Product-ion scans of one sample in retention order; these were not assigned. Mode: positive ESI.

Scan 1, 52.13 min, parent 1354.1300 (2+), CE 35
strong (>30%): 1886.2216 1903.9784 1920.6842 1945.3265 1950.1808 1956.8221 1985.7750 1991.3639 1994.8141 1997.3947 1998.9163 1999.5228
medium (5-30%): 857.9906 1325.1438 1848.5389 1862.1842 1878.1373 1895.5632 1896.9661 1929.5778 1930.5228 1934.8134 1937.5040 1944.4135 1958.3196 1961.2916 1968.0775 1979.6718 1980.6771 1983.5687 1984.3209 1986.8212 1988.8303 1995.9467
weak (<5%): 1966.5295 1987.9689

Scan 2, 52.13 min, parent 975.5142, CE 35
strong (>30%): 285.0546 623.4679 885.7968 895.2302 952.1281 953.6270 954.5186 962.8405
medium (5-30%): 263.1189 340.8381 426.2723 581.5787 583.3719 616.4200 638.3718 769.5545 880.5666 909.9074 933.1262

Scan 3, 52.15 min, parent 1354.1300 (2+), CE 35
strong (>30%): 1829.8407 1924.7864 1961.9073 1989.3401 1997.9635 1999.1517
medium (5-30%): 1857.6544 1874.2218 1880.8024 1907.3630 1951.8698 1963.4694 1968.4543 1969.9441 1978.8182 1984.0925 1985.7050 1988.6428 1990.5001 1993.7664 1999.8030
weak (<5%): 669.4637 1842.9900 1870.3795 1904.1882 1910.3461 1919.2653 1932.8895 1938.6088 1955.5966 1974.3263 1980.5704 1995.3435

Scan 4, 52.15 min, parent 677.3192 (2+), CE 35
strong (>30%): 300.4276 382.7902 467.4144 515.7309 542.1664 876.8576 974.9955 1030.1979 1156.6174 1343.9503
medium (5-30%): 315.8423 414.9588 498.2145 603.6890 613.0054 615.5839 633.6262 646.3713 660.4538 958.6314 965.2791

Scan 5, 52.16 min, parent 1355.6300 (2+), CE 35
strong (>30%): 1984.2655
medium (5-30%): 1336.8087 1870.4460 1941.8258 1946.5642 1961.6981 1963.3116 1966.0481 1970.4597 1974.0295 1977.9240 1978.8855 1985.4105 1987.3436 1989.6844 1991.5477 1992.3367 1995.4558 1997.7201 1999.4192
weak (<5%): 1300.5295 1353.8416 1794.3551 1865.9984 1924.6383 1939.9042 1948.9017 1952.6198 1955.4825 1956.2845 1959.9386 1964.9738 1975.1882 1981.5604 1988.3641 1990.8744

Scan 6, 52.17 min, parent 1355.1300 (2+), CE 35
strong (>30%): 1916.3856 1970.7020 1989.1788
medium (5-30%): 1862.3997 1881.2845 1892.3453 1927.6248 1932.9377 1941.0588 1941.7460 1945.5276 1972.1239 1977.3816 1993.6024 1999.0199
weak (<5%): 1012.0868 1771.9291 1858.8754 1872.3850 1893.2006 1896.2551 1898.4115 1914.1017 1928.5258 1943.5803 1953.1573 1967.7200 1968.6722 1973.6648 1974.9817 1978.3177 1980.3910 1984.7943 1997.5287

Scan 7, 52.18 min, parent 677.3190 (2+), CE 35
strong (>30%): 372.8642 384.1638 477.4409 490.3130 501.3612 630.7464 642.0804 645.2028 646.2051 660.1766 745.9307 825.0143 975.2020 1030.2157 1036.0675
medium (5-30%): 430.3816 523.3139 724.7128 868.1690

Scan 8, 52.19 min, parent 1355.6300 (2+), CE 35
strong (>30%): 1924.0890 1932.3468 1977.9381 1994.5750 1999.7371
medium (5-30%): 1878.5027 1883.4412 1902.6086 1916.6932 1929.5460 1946.7762 1955.7737 1959.0160 1959.9945 1968.1090 1970.8866 1972.0785 1975.3622 1990.2922 1993.3894 1996.7512
weak (<5%): 1301.4109 1444.4288 1853.4397 1922.4104 1935.2386 1952.1281 1952.8529 1957.3025 1964.4377 1978.8489 1980.7955 1983.7147 1992.0813 1997.7006

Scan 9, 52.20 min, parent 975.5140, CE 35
strong (>30%): 615.6898 617.5820 634.2821 819.8555 886.0389 921.3317 924.5830 925.8742 941.3608 947.7016 952.1290 952.9120 958.0862 959.4832 961.9405 966.4087
medium (5-30%): 431.3100 456.9600 457.6793 458.4417 459.4993 477.2133 526.7935 552.3462 565.4134 599.5853 616.3626 632.9655 667.9194 759.6075 800.6508 835.8655 894.0843 955.2802 964.8914

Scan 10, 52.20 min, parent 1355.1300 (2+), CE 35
strong (>30%): 1868.9154 1969.0983
medium (5-30%): 1808.4808 1860.4242 1903.9496 1919.2927 1939.1776 1948.1598 1950.9519 1952.4679 1957.0754 1958.2296 1960.9484 1962.0255 1962.8865 1965.8654 1969.8552 1970.6078 1976.8583 1981.6957 1982.8059 1996.2551
weak (<5%): 1061.0109 1820.1664 1898.4542 1933.8456 1984.4938

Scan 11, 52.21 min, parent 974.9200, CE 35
strong (>30%): 950.0315 955.7771
medium (5-30%): 913.1525 917.2138 921.6583 923.6866 928.1929 929.0240 931.1856 935.9560 937.8344 938.7376 942.2706 943.0544 945.5781 946.5117 951.0410 951.8117 956.5617 959.1215 963.5759
weak (<5%): 881.5103 892.7438 903.2378 909.3087 910.0639 917.8805 924.5288 930.0170 932.8255 934.0904 935.1002 939.7409 941.3046 944.6568 957.5413

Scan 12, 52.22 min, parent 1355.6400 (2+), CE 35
strong (>30%): 1914.5966 1954.8441 1962.3152 1965.9744 1986.5846
medium (5-30%): 1310.6343 1327.1482 1816.1036 1827.8776 1848.7513 1851.9476 1852.7278 1865.5138 1871.1505 1887.9855 1889.1246 1895.1808 1898.4436 1905.6907 1906.9720 1918.4642 1943.8688 1947.8298 1964.4633 1967.7841 1972.8773 1978.1598 1980.1649 1985.0593 1987.9327 1998.8346
weak (<5%): 1270.4604 1811.6705 1979.3982 1990.6989 1997.2203

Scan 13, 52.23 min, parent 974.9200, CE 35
strong (>30%): 950.1435 956.0583 963.3619
medium (5-30%): 909.7596 913.5923 917.4925 921.7767 922.4008 924.3209 928.3686 929.0610 930.5380 931.4332 935.4711 938.0264 942.2184 943.1926 945.3323 946.5857 947.5462 951.0483 951.9490 956.7596 958.6648
weak (<5%): 875.7735 904.5331 906.2769 908.8181 910.8893 915.0988 919.5082 939.8659 944.5507 952.5953 959.5638 964.1685

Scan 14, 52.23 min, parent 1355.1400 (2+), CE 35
strong (>30%): 1336.0081 1821.3752 1874.3298 1914.1633 1953.4928 1957.4623 1963.4034 1970.1146 1973.0585 1986.1158 1987.5704
medium (5-30%): 1209.8726 1245.5494 1336.7808 1795.7020 1817.2882 1831.5706 1842.6361 1888.5641 1894.4456 1901.8907 1909.7587 1939.8236 1941.4524 1942.7493 1947.4064 1950.0809 1965.7562 1982.0326 1989.4104 1990.1906 1992.7179 1993.5565 1996.1090 1997.5417 1999.5699

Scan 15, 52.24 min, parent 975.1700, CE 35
strong (>30%): 950.1518 955.8965
medium (5-30%): 913.3721 921.6276 928.5420 929.1992 930.9220 931.7918 935.2726 938.2883 942.2273 943.2678 945.5919 946.3787 948.8972 951.1293 956.9695 959.0700 959.8664 963.1927 963.8622
weak (<5%): 789.3649 904.0794 905.4023 906.4444 911.1054 917.0309 918.1110 933.3900 934.3467 936.1295 939.2352 939.9595 952.2556 953.9170 961.2603

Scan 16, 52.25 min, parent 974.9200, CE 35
strong (>30%): 950.2551 955.9829
medium (5-30%): 895.5579 906.2014 917.5799 921.5052 922.2090 923.7615 928.7220 931.2065 934.9013 938.1841 942.1340 942.7621 943.5689 945.0214 945.6455 946.3796 949.5217 951.2111 956.8904 958.8583 963.4497
weak (<5%): 909.0473 909.8608 913.1884 916.7166 926.7490 929.8088 933.7388 935.6635 936.4031 939.1031 952.0029 959.7934 961.7350

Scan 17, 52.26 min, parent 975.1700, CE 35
strong (>30%): 928.5947 942.2139 946.1069 950.1313 950.7673 956.0137 963.5571
medium (5-30%): 880.8701 903.5559 909.4289 910.0412 913.1990 914.8384 916.7139 917.6175 921.8406 922.4660 923.7126 929.4365 931.1152 935.1926 935.9310 937.6819 938.3857 939.6055 943.0605 943.7517 949.3279 956.9474 959.2828
weak (<5%): 905.4301 920.8354 927.5031 944.9978 961.2411 964.2051

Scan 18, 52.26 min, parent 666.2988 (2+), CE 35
strong (>30%): 373.0335 502.9180 510.5718 593.1897 615.7998 630.4898 648.2330 1023.2548
medium (5-30%): 295.2877 299.5241 433.3374 437.5129 469.4361 470.1135 478.4740 488.1044 494.1924 524.3444 541.9833 547.9843 583.6641 597.9904 628.8998 633.2134 634.3239 648.8859 778.6529 792.7007 847.0468 874.6531 912.6714 937.2038 1022.2653 1059.1943 1082.9882 1204.8451

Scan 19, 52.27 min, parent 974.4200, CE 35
strong (>30%): 937.8669 941.8802 949.9442 955.6943 963.3432
medium (5-30%): 891.5159 895.0798 899.3277 902.7741 909.8671 913.2007 917.2116 921.3877 922.1091 923.5322 928.6099 929.2817 930.6825 934.0715 935.2129 938.7901 942.9833 945.4827 946.2795 947.0115 951.1350 952.6040 956.3254 959.1484
weak (<5%): 866.1154 917.8427 918.9585 926.7175 940.9288 944.0775 954.5583

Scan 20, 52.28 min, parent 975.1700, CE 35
strong (>30%): 942.2297 950.1841 956.0905
medium (5-30%): 910.1123 913.3026 921.4583 922.1884 926.9481 928.1672 928.9584 934.8745 935.5698 937.8813 938.9197 941.2410 943.2927 945.8329 946.4951 947.1514 949.2009 951.0962 952.3245 955.2812 957.2405 963.4647 964.1355
weak (<5%): 882.5070 902.2530 903.1178 924.0530 925.0325 930.0300 931.3463 953.2285 959.8257 960.7492

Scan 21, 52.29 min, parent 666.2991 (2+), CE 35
strong (>30%): 469.2260 502.9417 593.3186 634.1953 647.2245 648.3054
medium (5-30%): 319.2571 415.2746 424.0495 430.2529 456.8715 466.9760 485.1100 486.4766 506.3218 510.2120 511.3877 524.2649 534.4645 535.2158 544.4094 563.1396 575.1588 576.1417 590.4908 608.4351 615.2137 629.1703 630.2672 633.2921 657.4702 662.1694 741.2672 847.1063 1022.9875 1185.7664

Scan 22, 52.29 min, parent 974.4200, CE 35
strong (>30%): 928.4540 949.9739 955.6875
medium (5-30%): 898.4530 913.0245 921.4750 923.6150 931.1052 935.1411 937.7492 941.9894 942.8379 945.5706 946.4872 951.5438 956.4722 958.8401 963.2769
weak (<5%): 864.8541 888.4976 896.5551 902.8069 903.5843 908.6362 917.4940 926.1778 929.2913 933.8452 936.2590 938.5877 940.7050 948.1318 954.7678 957.3467

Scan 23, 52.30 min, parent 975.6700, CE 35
strong (>30%): 928.8256 942.3870 950.4109 963.7876
medium (5-30%): 903.6915 904.8061 910.2564 913.5620 917.9379 921.4651 922.5010 923.8951 926.6736 929.7466 931.2480 934.0580 935.1276 935.9520 938.1312 939.1212 943.4797 945.6351 946.7668 949.7664 951.5640 955.7557 956.5613 957.4709 960.2759
weak (<5%): 615.3555 927.6000 940.2208 944.3411 952.4323 959.3624 962.0715

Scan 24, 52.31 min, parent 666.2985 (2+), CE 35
strong (>30%): 593.1683 615.4401 629.2497 647.1969 648.2697 847.2410
medium (5-30%): 299.3519 301.2664 302.3129 304.7867 312.9806 319.0161 337.3601 406.3041 415.0648 416.5057 435.4576 454.5528 469.3279 503.5905 504.2439 506.2838 510.3245 519.3962 591.3126 595.5403 599.2449 606.3128 616.4820 630.3168 633.3422 634.2910 649.3354 775.1833 866.6370 937.2339

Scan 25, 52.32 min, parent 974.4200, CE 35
strong (>30%): 937.8685 942.0650 949.9060 955.6768
medium (5-30%): 895.7844 903.2176 904.4997 908.6160 910.0022 913.1226 921.1873 921.9460 923.1939 924.4169 926.5236 927.9025 928.6550 930.1607 931.0242 935.0231 939.9333 943.0540 944.8576 945.8643 946.5833 947.3329 948.8735 951.1628 952.0692 952.7146 956.6868 958.9321 963.3686
weak (<5%): 894.0485 933.3303 964.8276

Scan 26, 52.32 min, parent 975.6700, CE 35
strong (>30%): 950.4868 956.1711 963.5411
medium (5-30%): 909.8567 913.4132 921.4641 922.3120 928.7118 929.4932 931.9333 934.4365 938.2989 939.2880 942.1763 943.1374 945.0347 945.8767 946.5115 951.8303 956.8084 959.1804 962.6025 964.2712
weak (<5%): 904.5107 908.0606 914.1183 919.4713 920.6078 926.9418 935.4308 943.8799 947.5003 949.1025 952.8347 953.6555 961.5181

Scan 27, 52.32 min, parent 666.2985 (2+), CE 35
strong (>30%): 502.9746 592.9773 1023.1499
medium (5-30%): 396.9305 406.2704 415.2293 453.9093 461.0844 469.1589 479.2188 497.0806 511.7783 541.9656 585.0638 599.2111 630.2184 634.2315 648.3461 775.0547 829.0931 847.0632 937.0459 1059.0593 1205.2860
weak (<5%): 282.3044 323.1750 424.1657 455.3293 467.1368 488.3033 563.2766 575.2623 631.1604 957.4359 992.8980 1082.6144

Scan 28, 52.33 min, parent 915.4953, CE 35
strong (>30%): 376.7250 487.7584 553.5862 576.1440 790.0530 879.0978 895.1511 897.3915

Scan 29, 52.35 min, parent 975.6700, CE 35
strong (>30%): 950.4084 956.0869
medium (5-30%): 913.5013 921.5103 922.3331 924.0889 928.2510 929.1096 931.1008 935.7261 938.3871 939.2474 942.2920 943.2268 945.8170 946.5966 947.4567 949.5034 951.5613 957.0125 959.1144 960.0148 963.6677 964.4229
weak (<5%): 615.1512 891.9335 910.3054 917.2424 919.6157 926.8430 929.8227 936.6946 940.0727 944.5815 952.5185 953.4571

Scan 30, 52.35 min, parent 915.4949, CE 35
strong (>30%): 886.2735
medium (5-30%): 523.0962 603.2573 786.2672 883.0913 896.8062

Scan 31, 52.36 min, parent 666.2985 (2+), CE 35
strong (>30%): 415.0953 593.0748 631.2554 847.0706 1023.2457
medium (5-30%): 269.0484 369.9378 388.0146 406.0292 415.7113 468.8934 469.9292 497.1337 502.8304 506.2037 511.7014 512.3596 524.3610 541.9789 544.3328 563.4182 566.9664 590.4692 593.7538 630.1691 634.2584 635.1140 648.2597 775.3511 795.5970 811.3184 829.0693 937.3428 1023.8718 1059.1406 1204.9303

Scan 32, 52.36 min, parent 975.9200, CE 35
strong (>30%): 950.5261 964.1641
medium (5-30%): 615.3459 633.1354 921.8824 926.9998 928.4594 929.1487 934.0366 935.7753 938.4155 939.3378 941.8730 942.5220 943.1595 943.8889 944.9803 946.1531 946.9619 951.8239 953.0325 956.2277 956.9854 957.7607 959.9664 963.5144
weak (<5%): 597.2810 904.6121 909.8070 910.7453 924.8881 930.1660 931.5391 935.1622 949.2758 958.8911

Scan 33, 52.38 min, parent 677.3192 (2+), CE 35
strong (>30%): 514.1675 570.7190 593.5507 601.5286 619.8167 633.8668 645.0022 659.3187 669.2352 862.7381 939.2254
medium (5-30%): 208.9746 246.8248 370.9700 428.9687 432.8036 436.6113 479.7623 502.7885 514.7780 515.4154 543.0554 603.2790 623.3315 640.7065 811.8666 827.5847 925.3267 975.2858 1100.3838

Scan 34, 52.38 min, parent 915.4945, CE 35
strong (>30%): 277.1284 753.1511 761.6132 772.5068 878.9135 879.6818

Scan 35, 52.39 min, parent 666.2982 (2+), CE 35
strong (>30%): 469.1082 503.0657 593.1359 648.2729 847.3341 1023.2524
medium (5-30%): 309.0030 415.4376 469.9931 511.4662 512.2369 585.2872 599.2951 600.6608 616.1771 630.2782 634.1153 652.2967 775.2565 811.1841 937.3333 1083.1788 1204.9316
weak (<5%): 406.1302 496.6475 510.2852 541.9586 544.3131 563.5053 581.2356 612.6004 631.2833 635.2036 693.1786 820.5693 941.6111

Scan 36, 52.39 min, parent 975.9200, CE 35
strong (>30%): 938.4034 950.5110 956.1953 963.8218
medium (5-30%): 439.4904 457.2280 615.4484 892.3711 906.4306 913.7457 917.7048 921.7792 922.6496 923.5828 929.0533 930.1395 931.3786 934.6231 935.4501 939.4907 942.2337 943.2081 946.4350 947.3735 951.7271 956.9827 959.2271
weak (<5%): 891.3746 903.8734 905.3404 907.2871 933.6905 936.4427 943.9126 949.5526 952.8731

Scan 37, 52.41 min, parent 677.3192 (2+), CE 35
strong (>30%): 426.2173 513.6708 515.5757 627.9133 659.2263 752.1874 939.0760 975.4800
medium (5-30%): 324.6168 375.5837 538.1935 595.4902 632.2835 642.3483 645.2922 919.2433 988.7753 1028.8000

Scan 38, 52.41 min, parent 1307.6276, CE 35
strong (>30%): 969.5492 1216.5767 1296.8804
medium (5-30%): 890.9675 916.6119 971.9447 990.6542 1102.8264 1128.2321 1207.1642 1232.9512 1258.1981 1261.7205 1280.9442 1284.9644 1292.6036
weak (<5%): 558.6134 677.3644 790.8529 1185.1096

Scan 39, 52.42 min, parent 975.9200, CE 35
strong (>30%): 950.6123 956.3146 963.6580
medium (5-30%): 615.3162 910.2286 917.5861 921.2934 922.1436 927.1204 928.2726 929.1514 931.6354 935.4550 936.2245 938.2361 938.9464 939.8082 942.2496 943.2628 946.0922 946.8792 949.4026 951.7924 955.2119 957.1920 959.7713 964.3887
weak (<5%): 457.4728 633.2125 871.8820 914.1891 924.8010 933.9225 940.7805 947.4987 954.2701

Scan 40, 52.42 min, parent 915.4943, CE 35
strong (>30%): 421.5115 630.2649 866.1962 880.8099

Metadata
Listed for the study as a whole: food metagenome, blank sample
MS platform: LTQ-FT (Thermo Fisher Scientific)
This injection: organism: food metagenome; food: Tofu
Data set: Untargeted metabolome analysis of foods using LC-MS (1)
